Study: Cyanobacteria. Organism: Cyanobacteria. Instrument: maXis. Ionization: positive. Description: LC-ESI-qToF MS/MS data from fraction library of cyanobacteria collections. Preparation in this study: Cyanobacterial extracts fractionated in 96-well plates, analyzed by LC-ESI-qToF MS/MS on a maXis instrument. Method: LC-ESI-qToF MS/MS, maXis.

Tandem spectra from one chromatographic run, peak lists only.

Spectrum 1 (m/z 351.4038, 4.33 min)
mz[107.0870]=44, mz[109.0999]=44, mz[109.1427]=56, mz[131.1355]=61, mz[135.1252]=48, mz[135.1604]=44, mz[143.1354]=51, mz[158.9824]=53, mz[203.2135]=51, mz[205.1925]=50, mz[208.9520]=49, mz[214.9863]=51, mz[216.2047]=44, mz[217.2563]=59, mz[241.2759]=49, mz[273.2749]=55, mz[276.3048]=49, mz[279.2866]=61, mz[290.2836]=60, mz[291.2964]=103, mz[292.3010]=51, mz[293.3033]=61, mz[304.2507]=45, mz[327.3083]=55, mz[331.2498]=45, mz[348.0231]=45, mz[349.3173]=999, mz[349.3905]=112

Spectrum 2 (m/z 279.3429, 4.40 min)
mz[91.0528]=159, mz[111.1165]=86, mz[121.0995]=320, mz[130.0539]=103, mz[135.1133]=624, mz[137.0589]=99, mz[142.1193]=89, mz[143.0846]=98, mz[147.1153]=89, mz[149.0954]=101, mz[149.1330]=182, mz[150.1269]=116, mz[159.1146]=86, mz[161.1389]=111, mz[162.9651]=86, mz[164.1517]=124, mz[179.1833]=94, mz[195.1380]=89, mz[213.9483]=93, mz[216.1012]=86, mz[221.1507]=152, mz[235.1674]=156, mz[236.1652]=141, mz[243.2292]=108, mz[249.1959]=96, mz[266.1416]=101, mz[277.2164]=999, mz[277.2567]=121

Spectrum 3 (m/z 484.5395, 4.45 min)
mz[145.0802]=428, mz[175.1134]=420, mz[183.0816]=453, mz[185.0926]=470, mz[216.1304]=428, mz[239.1507]=428, mz[241.1271]=596, mz[246.1182]=462, mz[254.1333]=445, mz[263.1574]=428, mz[267.1480]=722, mz[269.1685]=428, mz[271.1615]=453, mz[280.1915]=445, mz[289.1671]=479, mz[296.1842]=503, mz[316.1666]=999, mz[333.1714]=428, mz[391.1345]=437, mz[405.8882]=462, mz[418.2032]=428, mz[439.2533]=596, mz[440.2609]=688, mz[445.2487]=437, mz[450.2765]=773, mz[457.2848]=562, mz[467.2600]=512, mz[481.2577]=579

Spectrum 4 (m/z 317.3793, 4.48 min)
mz[116.0435]=143, mz[125.0923]=108, mz[131.0834]=108, mz[161.1397]=135, mz[163.9781]=113, mz[173.1101]=110, mz[180.0948]=138, mz[180.9877]=140, mz[189.1281]=160, mz[209.1560]=130, mz[219.2002]=110, mz[229.1004]=138, mz[230.1556]=115, mz[234.0320]=115, mz[235.9901]=113, mz[236.9047]=108, mz[240.9876]=195, mz[242.0430]=108, mz[273.1846]=200, mz[276.1653]=145, mz[277.2133]=220, mz[279.1887]=118, mz[281.1434]=123, mz[298.9395]=113, mz[299.1996]=864, mz[300.2021]=315, mz[301.2109]=155, mz[315.2250]=999

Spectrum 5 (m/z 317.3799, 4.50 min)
mz[49.9457]=31, mz[173.1283]=34, mz[199.1467]=37, mz[201.0926]=31, mz[204.0771]=33, mz[226.1856]=34, mz[247.1327]=40, mz[276.2080]=30, mz[277.2130]=39, mz[288.1718]=31, mz[292.9363]=33, mz[299.1982]=999, mz[300.2002]=108, mz[301.2060]=53, mz[315.2256]=201

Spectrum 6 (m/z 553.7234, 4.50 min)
mz[109.0996]=696, mz[117.0894]=568, mz[119.0836]=568, mz[131.0833]=744, mz[145.1027]=950, mz[157.0963]=509, mz[159.1143]=832, mz[183.1162]=539, mz[195.1179]=529, mz[199.1465]=882, mz[201.1618]=588, mz[223.1516]=705, mz[237.1825]=735, mz[238.1647]=529, mz[260.1736]=509, mz[265.2296]=509, mz[277.2154]=940, mz[286.2015]=509, mz[322.1870]=578, mz[363.2454]=548, mz[369.2849]=519, mz[390.1702]=509, mz[445.3274]=539, mz[484.3627]=578, mz[517.4039]=588, mz[518.3820]=529, mz[535.4111]=999, mz[536.4204]=754

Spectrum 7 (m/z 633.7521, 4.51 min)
mz[175.1498]=56, mz[228.1226]=64, mz[269.1058]=62, mz[275.1674]=58, mz[278.1058]=68, mz[299.1973]=70, mz[317.2022]=92, mz[319.1509]=104, mz[320.2542]=54, mz[321.1776]=63, mz[322.1792]=56, mz[337.1406]=79, mz[339.1906]=999, mz[340.1923]=181, mz[341.2037]=92, mz[343.2234]=97, mz[354.1685]=54, mz[367.1461]=54, mz[404.4695]=62, mz[435.2752]=56, mz[497.7891]=54, mz[518.2482]=60, mz[538.2901]=56, mz[597.3002]=56, mz[617.8170]=67, mz[618.3857]=62, mz[619.3954]=55, mz[620.3514]=64

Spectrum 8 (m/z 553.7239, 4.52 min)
mz[135.1137]=205, mz[147.1142]=171, mz[160.1176]=157, mz[161.1299]=230, mz[169.1067]=173, mz[171.1189]=245, mz[185.1339]=227, mz[201.1620]=162, mz[213.1627]=194, mz[215.1805]=225, mz[249.1828]=166, mz[261.1823]=160, mz[277.2132]=253, mz[301.2157]=201, mz[329.2505]=179, mz[331.2576]=153, mz[341.2492]=214, mz[357.2761]=324, mz[370.2797]=168, mz[383.2946]=162, mz[447.3207]=277, mz[469.3293]=181, mz[483.3476]=203, mz[485.3505]=221, mz[517.4036]=560, mz[534.2966]=208, mz[535.4162]=999, mz[536.4134]=415

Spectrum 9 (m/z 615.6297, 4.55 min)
mz[152.0536]=26, mz[197.1093]=35, mz[208.1272]=24, mz[226.9583]=30, mz[249.1890]=29, mz[294.9489]=27, mz[299.1980]=33, mz[301.1815]=27, mz[303.1714]=27, mz[315.1553]=30, mz[317.2079]=999, mz[317.2638]=24, mz[318.2119]=718, mz[319.2126]=154, mz[320.2136]=37, mz[320.2505]=35, mz[321.2545]=44, mz[347.2203]=26, mz[352.1946]=26, mz[354.2473]=26, mz[369.2230]=41, mz[402.1668]=38, mz[403.1584]=50, mz[576.3780]=33, mz[583.3073]=33, mz[585.2886]=29, mz[594.4109]=24, mz[613.3515]=37

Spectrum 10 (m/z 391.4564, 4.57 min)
mz[142.0810]=61, mz[149.0237]=100, mz[173.1035]=72, mz[240.1123]=62, mz[250.1257]=80, mz[257.1213]=57, mz[284.2119]=60, mz[297.0714]=57, mz[299.1973]=78, mz[315.1654]=151, mz[315.1977]=63, mz[317.2088]=999, mz[318.2113]=148, mz[326.0841]=56, mz[331.1365]=266, mz[332.1422]=67, mz[333.1344]=91, mz[333.1718]=152, mz[337.1700]=65, mz[349.1471]=104, mz[351.1825]=153, mz[352.1897]=73, mz[357.2379]=55, mz[368.0121]=78, mz[372.1425]=67, mz[373.1440]=62, mz[377.2829]=61, mz[389.2308]=356

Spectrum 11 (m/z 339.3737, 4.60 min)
mz[92.0540]=270, mz[107.0830]=253, mz[111.0471]=310, mz[119.0893]=276, mz[173.0159]=293, mz[173.0526]=258, mz[213.0438]=321, mz[237.1038]=299, mz[239.1023]=258, mz[247.1613]=253, mz[249.1012]=299, mz[264.2458]=276, mz[265.2072]=264, mz[269.1121]=442, mz[277.2152]=264, mz[278.2255]=379, mz[281.1854]=413, mz[282.1883]=270, mz[285.2715]=253, mz[298.1695]=350, mz[300.2205]=270, mz[301.1864]=258, mz[313.1420]=310, mz[321.1788]=999, mz[323.1818]=276, mz[325.2027]=264, mz[337.2001]=270, mz[337.2310]=436

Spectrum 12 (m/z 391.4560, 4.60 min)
mz[97.9679]=62, mz[136.9678]=65, mz[142.1001]=89, mz[143.0836]=68, mz[165.0933]=63, mz[220.9918]=72, mz[233.0713]=80, mz[237.1467]=63, mz[240.1093]=70, mz[252.0552]=68, mz[277.1083]=66, mz[282.1016]=85, mz[283.2355]=70, mz[289.1252]=66, mz[297.0804]=155, mz[299.2007]=75, mz[303.1958]=73, mz[315.1606]=111, mz[317.2079]=999, mz[331.1330]=314, mz[332.1331]=94, mz[333.1372]=92, mz[333.1764]=247, mz[334.1735]=72, mz[349.1375]=108, mz[351.1853]=65, mz[389.1712]=70, mz[389.2292]=352

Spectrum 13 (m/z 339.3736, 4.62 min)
mz[133.1002]=310, mz[145.0202]=283, mz[163.1487]=289, mz[180.1057]=331, mz[229.1578]=324, mz[237.2235]=310, mz[249.1453]=303, mz[259.1289]=276, mz[259.2186]=303, mz[263.0830]=324, mz[269.1171]=427, mz[275.3329]=283, mz[277.2185]=331, mz[277.7878]=276, mz[278.1826]=276, mz[281.1880]=779, mz[284.1404]=351, mz[297.1091]=289, mz[299.1186]=344, mz[308.2573]=283, mz[319.1650]=331, mz[321.1796]=999, mz[322.1880]=600, mz[323.1774]=351, mz[337.0973]=276, mz[337.1315]=358, mz[337.1738]=379, mz[337.2395]=338

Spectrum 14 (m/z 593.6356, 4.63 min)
mz[123.1177]=83, mz[134.0961]=736, mz[135.1074]=94, mz[171.1188]=85, mz[173.0814]=88, mz[186.1476]=153, mz[187.1545]=83, mz[189.1063]=107, mz[214.1389]=83, mz[214.1721]=77, mz[219.0855]=79, mz[225.0742]=101, mz[269.1193]=97, mz[297.0920]=97, mz[317.2004]=86, mz[323.2883]=77, mz[333.1717]=77, mz[370.3214]=99, mz[375.1070]=77, mz[375.2276]=999, mz[376.2283]=210, mz[377.2311]=92, mz[380.1883]=90, mz[380.2182]=88, mz[409.2214]=77, mz[526.3007]=81, mz[556.2460]=79, mz[591.3888]=86

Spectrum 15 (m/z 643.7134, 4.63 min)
mz[142.9695]=83, mz[151.0227]=82, mz[166.9853]=89, mz[179.0339]=83, mz[181.0333]=80, mz[189.0106]=76, mz[216.0659]=96, mz[255.0776]=78, mz[261.0476]=139, mz[289.0510]=82, mz[289.1693]=80, mz[317.2079]=94, mz[329.1217]=229, mz[330.1241]=135, mz[331.1333]=999, mz[331.1887]=76, mz[332.1413]=231, mz[333.1391]=101, mz[339.1789]=120, mz[347.2158]=104, mz[349.1487]=316, mz[349.2553]=83, mz[351.1462]=134, mz[353.1642]=101, mz[363.1095]=89, mz[496.7518]=82, mz[560.2885]=78, mz[607.3492]=127

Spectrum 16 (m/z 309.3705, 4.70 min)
mz[115.1386]=437, mz[132.8589]=489, mz[135.1790]=406, mz[149.1954]=468, mz[151.1856]=999, mz[153.0585]=375, mz[153.1619]=437, mz[171.1409]=458, mz[179.2192]=489, mz[186.2378]=593, mz[193.2280]=427, mz[228.0743]=531, mz[235.2410]=531, mz[235.2976]=260, mz[237.2753]=406, mz[248.2674]=375, mz[249.1431]=395, mz[267.1396]=489, mz[278.7655]=427, mz[293.3222]=520

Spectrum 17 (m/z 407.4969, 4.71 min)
mz[114.1489]=999, mz[115.1355]=813, mz[135.1042]=643, mz[154.2026]=643, mz[175.1236]=965, mz[177.2237]=796, mz[199.0477]=762, mz[207.1679]=711, mz[212.1852]=626, mz[213.1836]=914, mz[232.2961]=898, mz[237.2912]=711, mz[242.0763]=898, mz[255.2851]=610, mz[269.2691]=745, mz[273.2451]=643, mz[285.3111]=711, mz[291.2822]=677, mz[297.3185]=610, mz[309.3773]=677, mz[330.3938]=745, mz[350.2212]=796, mz[364.9089]=643, mz[383.4454]=626, mz[405.4269]=762

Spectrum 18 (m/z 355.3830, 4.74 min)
mz[95.1323]=45, mz[97.1204]=60, mz[129.1450]=71, mz[131.1575]=53, mz[149.1340]=52, mz[151.1952]=53, mz[155.0805]=51, mz[155.1920]=45, mz[180.1386]=52, mz[193.2064]=58, mz[197.2101]=49, mz[201.2548]=60, mz[277.3274]=46, mz[292.0904]=53, mz[303.3524]=51, mz[309.3746]=53, mz[311.3028]=47, mz[315.3514]=42, mz[325.3564]=121, mz[337.3593]=42, mz[343.4024]=70, mz[353.3748]=109, mz[355.3837]=999

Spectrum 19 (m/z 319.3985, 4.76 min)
mz[105.1275]=28, mz[105.1438]=32, mz[163.1960]=30, mz[165.1568]=35, mz[171.2032]=28, mz[177.1569]=31, mz[188.2295]=31, mz[191.2117]=35, mz[202.1083]=29, mz[213.2343]=38, mz[213.9992]=33, mz[223.2348]=37, mz[237.2838]=33, mz[241.1174]=32, mz[246.1787]=33, mz[250.0782]=31, mz[259.2493]=35, mz[259.3102]=35, mz[267.2142]=31, mz[275.3194]=40, mz[277.3406]=50, mz[278.2992]=38, mz[279.3459]=33, mz[285.2976]=38, mz[299.3620]=91, mz[317.3426]=29, mz[317.3824]=235, mz[319.3984]=999

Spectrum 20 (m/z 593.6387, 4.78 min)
mz[133.1421]=100, mz[134.1688]=356, mz[153.1264]=78, mz[165.0979]=69, mz[214.2642]=75, mz[235.1642]=75, mz[248.2845]=78, mz[280.3313]=71, mz[281.2917]=80, mz[303.3489]=73, mz[305.3451]=91, mz[319.8186]=91, mz[345.8554]=75, mz[348.3134]=71, mz[357.0020]=81, mz[361.4337]=71, mz[364.4135]=71, mz[374.9853]=71, mz[375.4310]=999, mz[376.4379]=503, mz[377.4483]=81, mz[413.4744]=76, mz[419.4197]=69, mz[456.2036]=86, mz[541.4850]=78, mz[576.3758]=69, mz[577.6091]=73, mz[590.5518]=80

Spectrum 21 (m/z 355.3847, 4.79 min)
mz[94.0947]=15, mz[131.1724]=12, mz[149.1370]=33, mz[163.1604]=14, mz[163.1960]=11, mz[169.0980]=11, mz[207.1554]=12, mz[209.2257]=12, mz[237.1796]=12, mz[246.1100]=11, mz[251.2787]=12, mz[261.2493]=11, mz[261.3271]=19, mz[262.3311]=18, mz[269.2283]=11, mz[283.2737]=13, mz[291.3550]=16, mz[293.3667]=11, mz[308.2801]=11, mz[314.2803]=12, mz[325.3555]=117, mz[326.3589]=44, mz[327.3571]=18, mz[335.3738]=11, mz[337.3812]=13, mz[339.0684]=14, mz[339.3521]=11, mz[355.3863]=999

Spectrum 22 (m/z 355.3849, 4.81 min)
mz[126.0832]=10, mz[126.1301]=13, mz[149.1378]=16, mz[150.9989]=12, mz[155.1722]=10, mz[155.1882]=10, mz[159.0383]=12, mz[182.2145]=11, mz[229.1366]=16, mz[233.2304]=11, mz[240.1679]=11, mz[256.2652]=15, mz[261.3239]=17, mz[262.3302]=16, mz[266.2684]=11, mz[273.3399]=12, mz[282.3474]=11, mz[288.2733]=10, mz[291.3475]=11, mz[294.2233]=13, mz[316.2944]=13, mz[316.8184]=11, mz[325.3566]=158, mz[326.3582]=35, mz[327.3685]=17, mz[337.3790]=10, mz[353.3891]=10, mz[355.3859]=999

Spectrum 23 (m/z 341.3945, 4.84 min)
mz[119.1514]=22, mz[121.1648]=23, mz[130.1578]=40, mz[145.1755]=30, mz[151.1946]=26, mz[160.1570]=29, mz[162.0489]=28, mz[174.1844]=22, mz[175.1707]=25, mz[176.1650]=30, mz[188.2194]=25, mz[189.2109]=24, mz[192.2083]=34, mz[223.2853]=28, mz[230.2284]=38, mz[234.2831]=33, mz[241.2299]=22, mz[245.1743]=23, mz[249.2858]=31, mz[263.2699]=26, mz[263.3053]=31, mz[277.3287]=34, mz[323.3738]=140, mz[324.3778]=73, mz[338.4018]=24, mz[339.3689]=24, mz[339.4143]=31, mz[341.3943]=999

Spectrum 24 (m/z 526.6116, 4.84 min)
mz[143.1655]=55, mz[250.2608]=56, mz[263.2054]=61, mz[272.2965]=52, mz[275.2501]=53, mz[276.3175]=64, mz[279.3060]=57, mz[281.3195]=77, mz[295.3426]=64, mz[323.3479]=65, mz[341.3331]=58, mz[349.4286]=57, mz[354.4235]=53, mz[356.3925]=65, mz[362.4483]=54, mz[379.4423]=54, mz[390.4537]=53, mz[391.4118]=58, mz[393.4602]=71, mz[422.4802]=52, mz[428.4884]=54, mz[462.4989]=53, mz[464.5390]=112, mz[476.4690]=54, mz[479.7062]=55, mz[496.5852]=75, mz[498.5652]=109, mz[526.6124]=999

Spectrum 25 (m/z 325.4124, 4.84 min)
mz[108.1442]=487, mz[147.1937]=573, mz[189.1808]=439, mz[197.2241]=426, mz[215.2440]=634, mz[239.2343]=487, mz[255.3040]=463, mz[264.3301]=524, mz[271.3123]=585, mz[300.2617]=512, mz[323.3566]=999

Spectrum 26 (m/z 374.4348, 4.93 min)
mz[97.0243]=76, mz[108.1152]=68, mz[129.1404]=73, mz[133.1765]=62, mz[134.1659]=63, mz[143.1655]=75, mz[145.1822]=79, mz[147.1494]=83, mz[149.1621]=93, mz[150.1696]=63, mz[162.1806]=62, mz[163.1934]=68, mz[164.1955]=999, mz[165.1995]=195, mz[177.0801]=73, mz[190.1936]=134, mz[191.1979]=83, mz[193.1870]=60, mz[213.0106]=65, mz[265.3146]=60, mz[286.0645]=60, mz[287.3011]=63, mz[335.3702]=70, mz[346.4233]=394, mz[347.4296]=157, mz[353.4015]=62, mz[354.3599]=73, mz[374.4364]=155

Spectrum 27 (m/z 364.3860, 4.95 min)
mz[117.1290]=75, mz[134.1751]=51, mz[135.1588]=52, mz[147.1575]=60, mz[159.0458]=46, mz[168.0954]=71, mz[169.1937]=73, mz[207.2528]=64, mz[210.2006]=95, mz[217.0082]=52, mz[235.2894]=48, mz[241.1465]=51, mz[249.3162]=73, mz[257.3208]=85, mz[263.3028]=52, mz[275.3161]=59, mz[283.0634]=65, mz[295.2859]=48, mz[300.7654]=48, mz[307.2781]=64, mz[309.3152]=45, mz[309.3677]=52, mz[311.2817]=46, mz[334.3942]=63, mz[346.4293]=49, mz[353.3978]=49, mz[362.4357]=96, mz[364.3859]=999

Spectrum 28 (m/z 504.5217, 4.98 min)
mz[105.1214]=98, mz[121.1297]=202, mz[132.1497]=165, mz[164.1957]=821, mz[165.2006]=169, mz[166.1916]=96, mz[190.1921]=113, mz[213.2488]=102, mz[219.1328]=102, mz[231.2259]=109, mz[237.1949]=96, mz[237.2746]=116, mz[329.3985]=100, mz[346.4267]=365, mz[347.4266]=145, mz[374.4355]=999, mz[375.4391]=483, mz[376.4394]=189, mz[385.3371]=100, mz[394.4532]=109, mz[398.4909]=107, mz[417.4495]=98, mz[468.5237]=109, mz[474.2779]=125, mz[487.5797]=496, mz[488.5859]=225, mz[502.5894]=98, mz[504.5203]=814

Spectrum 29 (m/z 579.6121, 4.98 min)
mz[125.1620]=92, mz[134.1686]=589, mz[135.1704]=124, mz[189.1507]=81, mz[198.0606]=92, mz[205.1867]=113, mz[244.1720]=86, mz[248.2218]=92, mz[277.2412]=88, mz[291.3630]=120, mz[296.7821]=97, mz[300.0204]=104, mz[317.3110]=97, mz[319.1961]=81, mz[333.3761]=104, mz[346.3626]=83, mz[366.3618]=86, mz[368.3559]=92, mz[375.4287]=999, mz[376.4354]=444, mz[377.4423]=86, mz[378.8023]=86, mz[385.4074]=88, mz[398.3955]=86, mz[409.4338]=97, mz[477.3338]=133, mz[544.5875]=90, mz[576.6481]=88

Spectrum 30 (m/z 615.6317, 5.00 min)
mz[156.1728]=14, mz[164.1889]=14, mz[201.2210]=14, mz[229.2089]=14, mz[241.2324]=15, mz[242.2457]=14, mz[247.2509]=14, mz[277.2700]=16, mz[313.3229]=19, mz[337.3204]=28, mz[341.3279]=17, mz[368.3759]=105, mz[369.3833]=36, mz[425.4264]=22, mz[431.4355]=17, mz[469.9410]=13, mz[481.4474]=94, mz[482.4456]=18, mz[483.3919]=15, mz[493.4146]=16, mz[499.4891]=13, mz[515.5225]=86, mz[516.5283]=41, mz[517.5215]=20, mz[525.5115]=15, mz[540.4159]=17, mz[606.2696]=17, mz[615.6312]=999
